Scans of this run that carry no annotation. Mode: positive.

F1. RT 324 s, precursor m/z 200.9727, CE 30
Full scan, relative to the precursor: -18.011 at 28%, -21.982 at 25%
57.070 [1.00]
71.086 [0.48]
85.101 [0.27]
97.925 [0.22]

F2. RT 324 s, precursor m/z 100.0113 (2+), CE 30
47.353 [0.06]
57.734 [0.06]
59.060 [1.00]
60.045 [0.13]
60.783 [0.06]
122.667 [0.05]
133.863 [0.06]
139.156 [0.06]

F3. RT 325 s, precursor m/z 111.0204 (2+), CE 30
77.999 [0.38]
79.498 [0.33]
87.004 [0.83]
88.004 [0.53]
88.503 [1.00]
89.002 [0.14]
89.507 [0.32]
91.006 [0.29]
97.010 [0.13]
98.512 [0.40]
99.512 [0.53]
100.011 [0.59]
111.020 [0.22]
113.964 [0.24]

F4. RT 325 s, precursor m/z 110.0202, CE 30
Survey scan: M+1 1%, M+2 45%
42.034 [0.26]
77.999 [0.45]
78.999 [0.03]
86.007 [0.04]
87.004 [1.00]
88.004 [0.22]
96.009 [0.03]
97.010 [0.04]
99.014 [0.03]
100.011 [0.03]
110.020 [0.23]

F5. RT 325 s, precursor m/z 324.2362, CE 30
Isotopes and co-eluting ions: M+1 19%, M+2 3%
135.081 [1.00]
136.084 [0.05]

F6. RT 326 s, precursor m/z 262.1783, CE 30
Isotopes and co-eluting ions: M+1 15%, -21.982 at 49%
58.065 [0.26]
62.941 [0.24]
262.179 [1.00]

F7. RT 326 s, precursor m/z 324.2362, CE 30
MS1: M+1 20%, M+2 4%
135.081 [1.00]
136.084 [0.16]

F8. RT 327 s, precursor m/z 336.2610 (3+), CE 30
106.359 [0.12]
123.117 [1.00]
124.120 [0.12]
193.139 [0.43]
202.108 [0.54]
228.060 [0.12]
283.264 [0.65]
302.197 [0.37]
312.254 [0.26]
340.322 [0.89]
341.330 [0.18]

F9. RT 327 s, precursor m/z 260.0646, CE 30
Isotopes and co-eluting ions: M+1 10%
56.320 [0.06]
114.171 [0.06]
152.338 [0.07]
214.072 [0.26]
260.065 [1.00]

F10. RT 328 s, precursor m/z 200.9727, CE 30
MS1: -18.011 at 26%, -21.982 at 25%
45.573 [0.83]
52.354 [0.68]
54.592 [0.81]
93.050 [0.70]
105.111 [0.62]
112.546 [0.63]
198.349 [1.00]

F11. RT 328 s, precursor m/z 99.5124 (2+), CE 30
55.054 [0.04]
59.060 [1.00]
60.044 [0.12]
72.045 [0.04]
83.086 [0.04]
101.071 [0.18]
101.108 [0.03]

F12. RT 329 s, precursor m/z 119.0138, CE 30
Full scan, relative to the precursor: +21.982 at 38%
43.004 [0.05]
50.034 [0.05]
53.969 [0.05]
59.073 [0.15]
72.081 [1.00]
74.950 [0.05]

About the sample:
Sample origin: Thermus thermophilus
Mass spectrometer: Thermo Orbitrap Exploris 120
Sample: treatment: thermophilic isolate inoculated, 55 C for 48 hours; method: positive ion mode; material: sterilized milk culture; group: thermophile; strain: isolate AR1; chromatography: Reversed phase; ACQUITY UPLC HSS T3 (150 x 2.1mm,1.8um)
Project: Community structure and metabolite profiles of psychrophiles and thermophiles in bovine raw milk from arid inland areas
